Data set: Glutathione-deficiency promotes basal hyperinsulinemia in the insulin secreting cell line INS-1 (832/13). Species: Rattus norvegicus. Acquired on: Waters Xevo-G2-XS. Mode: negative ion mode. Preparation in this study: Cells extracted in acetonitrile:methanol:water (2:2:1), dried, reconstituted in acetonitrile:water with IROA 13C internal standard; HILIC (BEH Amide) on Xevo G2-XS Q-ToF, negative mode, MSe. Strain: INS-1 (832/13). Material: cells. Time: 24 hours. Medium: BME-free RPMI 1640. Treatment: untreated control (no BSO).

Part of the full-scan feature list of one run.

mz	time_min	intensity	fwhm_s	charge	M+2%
171.046	6.39	1.2e4	3	1	-
407.167	6.39	1.0e4	3	-	-
228.088	6.39	7.6e3	2	-	-
247.093	6.39	6.6e3	9	-	-
493.117	6.39	6.4e3	2	1	-
828.234	6.39	6.4e3	3	1	-
367.082	6.39	6.0e3	2	-	-
313.114	6.39	5.9e3	3	-	-
1030.030	6.39	5.8e3	3	2	-
476.148	6.40	8.7e4	3	1	5
307.435	6.40	6.3e4	3	-	-
263.126	6.40	6.1e4	3	-	-
143.081	6.40	3.2e4	3	-	-
187.320	6.40	2.5e4	2	-	-
498.130	6.40	1.7e4	4	1	-
967.324	6.40	8.2e3	2	1	-
624.207	6.40	7.1e3	3	1	-
268.048	6.40	6.1e3	3	-	-
393.149	6.40	6.0e3	1	-	-
156.028	6.40	1.9e4	2	-	-
623.223	6.40	9.0e3	3	-	-
169.060	6.40	6.6e3	3	-	-
125.070	6.40	6.2e3	3	-	-
542.113	6.40	6.0e3	2	-	-
112.039	6.40	5.8e3	3	-	-
434.993	6.40	5.7e3	8	1	41
637.219	6.41	7.6e4	3	1	-
130.048	6.41	1.9e4	3	-	-
421.076	6.41	6.2e3	3	-	-
391.095	6.41	4.4e4	2	1	-
275.090	6.41	1.5e4	3	1	-
214.069	6.41	1.2e4	3	-	-
405.162	6.41	9.4e3	3	-	-
389.117	6.41	8.7e3	4	-	-
305.097	6.41	6.7e3	7	-	-
850.166	6.41	6.6e3	3	1	14
517.176	6.42	1.1e4	3	1	-
424.578	6.42	8.0e3	3	2	-
116.034	6.42	1.7e4	3	1	-
495.167	6.42	7.7e3	3	-	-
412.145	6.43	3.3e4	3	1	5
280.101	6.43	2.9e4	7	-	-
281.110	6.43	1.2e4	2	-	-
495.161	6.43	7.6e3	3	1	21
367.105	6.43	5.2e4	2	1	-
366.109	6.43	1.2e4	2	-	-
214.071	6.44	1.2e4	4	-	-
784.152	6.45	2.0e4	2	1	9
301.065	6.45	1.6e4	2	1	-
239.068	6.45	1.3e4	3	-	-
471.267	6.45	1.2e4	3	1	-
293.099	6.45	4.4e4	3	-	-
267.110	6.45	1.9e4	2	-	-
173.056	6.45	1.6e4	3	-	-
462.133	6.45	1.5e4	4	-	-
387.149	6.45	8.5e3	2	1	-
448.112	6.46	3.3e4	6	-	-
306.076	6.46	1.2e4	5	-	-
114.018	6.47	4.6e4	3	-	-
132.295	6.47	4.1e4	3	-	-
132.790	6.47	1.1e4	2	-	-
331.012	6.47	8.3e3	4	-	-
136.042	6.47	7.2e3	3	-	-
532.241	6.47	2.6e4	3	1	4
116.005	6.47	6.0e3	2	-	-
309.031	6.48	1.5e4	3	-	-
377.059	6.48	8.9e3	2	-	-
784.432	6.48	6.5e3	3	1	12
539.112	6.48	2.1e4	3	1	13
320.986	6.48	9.8e3	5	-	-
304.060	6.48	9.0e3	3	-	-
280.105	6.49	2.1e4	2	-	-
323.109	6.49	9.9e3	3	-	-
191.018	6.49	6.7e3	7	1	-
562.329	6.50	1.1e4	3	-	-
364.119	6.50	5.7e4	3	1	5
252.091	6.50	1.8e4	3	-	-
136.963	6.50	1.4e4	5	-	-
154.011	6.50	7.5e3	7	-	-
251.088	6.50	7.4e3	2	-	-
334.161	6.50	7.2e3	3	-	-
572.078	6.51	2.2e4	2	1	-
343.056	6.51	9.2e3	2	-	-
299.067	6.51	6.5e3	2	1	-
664.117	6.51	5.3e4	2	1	5
160.023	6.51	3.3e4	4	1	-
675.766	6.51	2.8e4	2	2	-
335.072	6.51	2.4e4	3	1	5
116.034	6.51	6.9e3	2	-	-
433.121	6.52	8.5e3	3	-	-
449.121	6.53	1.5e4	3	1	-
314.964	6.53	1.2e4	3	1	-
405.123	6.53	5.7e3	3	-	-
435.172	6.53	1.3e4	4	1	-
406.114	6.53	1.2e4	3	-	-
686.834	6.53	7.3e3	3	2	-
386.968	6.54	5.5e4	2	1	9
455.097	6.54	5.0e4	3	1	4
290.980	6.54	1.6e4	2	1	-
429.015	6.54	8.9e3	2	1	-
